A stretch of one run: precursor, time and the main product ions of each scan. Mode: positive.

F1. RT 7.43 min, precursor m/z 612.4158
[612.416, 100.0%] [117.089, 6.8%] [244.159, 6.6%] [284.268, 6.6%] [190.121, 6.2%] [216.167, 6.2%] [175.135, 6.0%] [348.904, 6.0%] [133.085, 5.7%] [186.128, 5.7%]

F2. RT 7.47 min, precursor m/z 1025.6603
[1025.661, 100.0%] [87.043, 17.4%] [365.133, 11.2%] [980.666, 10.8%] [979.637, 7.2%] [765.863, 6.5%] [1021.705, 6.3%] [1023.035, 6.1%] [284.902, 5.1%] [253.170, 4.9%]

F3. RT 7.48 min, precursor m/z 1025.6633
[1025.656, 100.0%] [979.665, 11.7%] [1021.702, 10.1%] [164.922, 3.3%] [674.592, 3.3%] [257.015, 3.2%] [309.226, 3.2%] [661.451, 3.2%] [980.669, 3.2%] [461.130, 3.1%]

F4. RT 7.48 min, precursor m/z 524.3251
[522.597, 100.0%] [87.043, 11.6%] [95.085, 9.6%] [261.902, 7.4%] [370.146, 6.9%] [242.289, 6.6%] [412.842, 6.6%] [515.309, 6.1%] [87.094, 5.5%] [521.279, 5.5%]

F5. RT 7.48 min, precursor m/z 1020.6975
[87.043, 100.0%] [1020.696, 44.4%] [979.662, 31.4%] [164.936, 23.7%] [933.632, 18.9%] [548.734, 16.6%] [402.736, 16.0%] [237.037, 15.4%] [980.651, 15.4%] [377.255, 14.2%]

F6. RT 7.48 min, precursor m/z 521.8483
[518.059, 100.0%] [203.129, 86.7%] [393.108, 84.4%] [261.161, 73.3%] [89.044, 68.9%] [176.974, 68.9%] [200.118, 62.2%] [521.845, 62.2%] [482.723, 57.8%] [459.240, 53.3%]

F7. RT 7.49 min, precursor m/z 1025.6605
[1025.662, 100.0%] [979.664, 8.4%] [1022.645, 7.1%] [87.043, 7.0%] [1021.700, 7.0%] [337.102, 6.7%] [88.049, 6.2%] [981.676, 6.0%] [261.182, 5.1%] [879.522, 4.9%]

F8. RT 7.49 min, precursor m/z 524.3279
[522.599, 100.0%] [524.323, 50.8%] [87.041, 19.3%] [521.815, 8.8%] [521.854, 8.4%] [229.142, 7.9%] [522.373, 7.7%] [206.104, 7.1%] [286.894, 6.9%] [454.925, 6.9%]

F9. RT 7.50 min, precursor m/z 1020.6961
[1020.708, 100.0%] [979.648, 50.3%] [87.040, 34.2%] [589.363, 25.5%] [979.706, 25.5%] [859.032, 22.8%] [241.123, 21.5%] [145.087, 20.1%] [588.751, 20.1%] [338.127, 19.5%]

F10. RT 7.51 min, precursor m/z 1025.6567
[1025.656, 100.0%] [979.658, 13.1%] [1022.713, 9.7%] [980.653, 7.3%] [981.644, 6.5%] [365.138, 6.3%] [1021.717, 5.5%] [616.785, 4.8%] [366.120, 4.5%] [666.576, 4.2%]

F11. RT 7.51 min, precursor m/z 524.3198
[522.595, 100.0%] [524.324, 35.5%] [522.532, 7.5%] [522.769, 6.5%] [87.044, 6.3%] [521.507, 5.3%] [198.081, 4.8%] [337.106, 4.8%] [195.119, 3.9%] [502.597, 3.9%]

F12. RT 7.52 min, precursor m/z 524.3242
[522.598, 100.0%] [524.328, 37.0%] [258.167, 5.0%] [426.914, 5.0%] [521.667, 4.1%] [270.316, 3.9%] [404.848, 3.8%] [209.120, 3.5%] [521.394, 3.3%] [199.090, 3.0%]

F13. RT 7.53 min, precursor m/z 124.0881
[124.086, 100.0%] [123.091, 23.4%] [124.038, 12.5%] [123.962, 3.2%]

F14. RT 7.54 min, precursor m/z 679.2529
[365.136, 100.0%] [337.104, 44.0%] [366.141, 22.8%] [338.112, 15.6%]

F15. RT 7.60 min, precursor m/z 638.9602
[337.104, 100.0%] [283.266, 45.2%] [633.647, 39.4%] [427.281, 37.5%] [311.295, 30.8%] [367.210, 30.8%] [456.318, 29.8%] [87.045, 26.9%] [99.080, 26.9%] [251.237, 26.9%]

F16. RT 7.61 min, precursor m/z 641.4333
[641.437, 100.0%] [117.091, 21.1%] [639.452, 16.4%] [233.180, 6.3%] [244.163, 5.8%] [87.044, 5.7%] [215.125, 5.3%] [302.208, 5.3%] [337.110, 5.1%] [638.664, 4.8%]

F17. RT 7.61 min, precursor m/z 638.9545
[117.090, 100.0%] [630.455, 72.1%] [321.267, 52.3%] [216.145, 45.3%] [337.120, 45.3%] [634.579, 45.3%] [99.079, 43.0%] [527.110, 41.9%] [233.162, 40.7%] [157.110, 36.0%]

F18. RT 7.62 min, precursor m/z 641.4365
[641.435, 100.0%] [117.091, 11.1%] [638.958, 8.4%] [215.146, 6.6%] [186.114, 6.5%] [639.465, 5.6%] [638.604, 3.8%] [115.074, 3.6%] [313.188, 3.6%] [364.876, 3.2%]

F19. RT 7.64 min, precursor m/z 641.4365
[641.435, 100.0%] [117.091, 9.4%] [639.459, 8.6%] [638.967, 7.4%] [186.119, 7.2%] [365.135, 5.4%] [273.195, 5.0%] [621.415, 4.7%] [630.452, 4.7%] [633.317, 4.3%]

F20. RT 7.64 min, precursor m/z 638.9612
[233.176, 100.0%] [175.133, 68.3%] [337.098, 68.3%] [115.073, 55.6%] [503.320, 55.6%] [262.706, 54.0%] [344.850, 54.0%] [607.765, 52.4%] [81.032, 46.0%] [212.969, 46.0%]

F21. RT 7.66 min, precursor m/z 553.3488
[553.344, 100.0%] [550.624, 62.9%] [87.043, 36.7%] [337.104, 28.1%] [200.121, 16.5%] [551.637, 13.5%] [392.236, 13.2%] [99.079, 12.5%] [550.567, 11.6%] [81.028, 10.9%]

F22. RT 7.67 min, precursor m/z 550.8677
[87.042, 100.0%] [298.346, 33.5%] [338.116, 31.9%] [128.830, 29.1%] [203.128, 29.1%] [473.275, 26.4%] [225.042, 25.8%] [183.067, 25.3%] [346.251, 19.8%] [529.975, 19.2%]

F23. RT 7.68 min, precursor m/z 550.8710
[87.043, 100.0%] [81.033, 47.9%] [337.099, 46.2%] [203.130, 41.9%] [287.182, 39.3%] [299.069, 28.2%] [273.108, 27.4%] [453.151, 25.7%] [486.343, 24.8%] [200.121, 23.1%]

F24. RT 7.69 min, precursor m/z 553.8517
[553.851, 100.0%] [550.635, 68.0%] [337.107, 34.5%] [551.631, 25.7%] [551.593, 17.6%] [287.196, 17.3%] [287.695, 17.3%] [298.338, 14.4%] [87.042, 13.0%] [200.126, 13.0%]

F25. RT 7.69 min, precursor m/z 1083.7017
[1083.691, 100.0%] [1037.712, 18.5%] [337.106, 17.6%] [1079.737, 14.1%] [355.294, 11.6%] [1080.762, 10.5%] [518.896, 9.6%] [716.781, 9.4%] [121.029, 8.8%] [320.827, 8.0%]

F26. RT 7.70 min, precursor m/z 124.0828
[124.086, 100.0%] [120.841, 4.2%] [101.947, 2.4%]

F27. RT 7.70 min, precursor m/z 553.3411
[550.637, 100.0%] [551.626, 75.1%] [87.043, 67.3%] [337.105, 52.1%] [338.108, 35.5%] [200.131, 23.5%] [551.583, 20.3%] [371.100, 19.8%] [298.344, 18.4%] [344.983, 16.1%]

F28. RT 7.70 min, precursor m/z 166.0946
[166.095, 100.0%] [124.086, 81.0%] [125.081, 12.3%] [116.969, 8.1%] [126.112, 5.2%]

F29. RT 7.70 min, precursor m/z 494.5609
[494.564, 100.0%] [492.550, 8.7%] [370.361, 3.7%] [87.044, 3.4%] [382.088, 3.3%] [419.024, 3.3%] [102.090, 3.2%] [250.061, 3.1%] [117.093, 2.7%] [181.931, 2.7%]

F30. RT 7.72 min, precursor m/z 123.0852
[95.042, 100.0%] [116.964, 76.9%]

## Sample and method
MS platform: maXis
Preparation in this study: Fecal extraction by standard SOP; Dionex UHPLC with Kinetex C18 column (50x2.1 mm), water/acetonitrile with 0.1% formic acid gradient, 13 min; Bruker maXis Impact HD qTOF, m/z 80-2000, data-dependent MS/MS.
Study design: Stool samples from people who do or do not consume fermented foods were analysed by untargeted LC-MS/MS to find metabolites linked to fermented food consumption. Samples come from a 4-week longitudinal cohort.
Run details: run type: pooled QC
Data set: Danone fermentation study
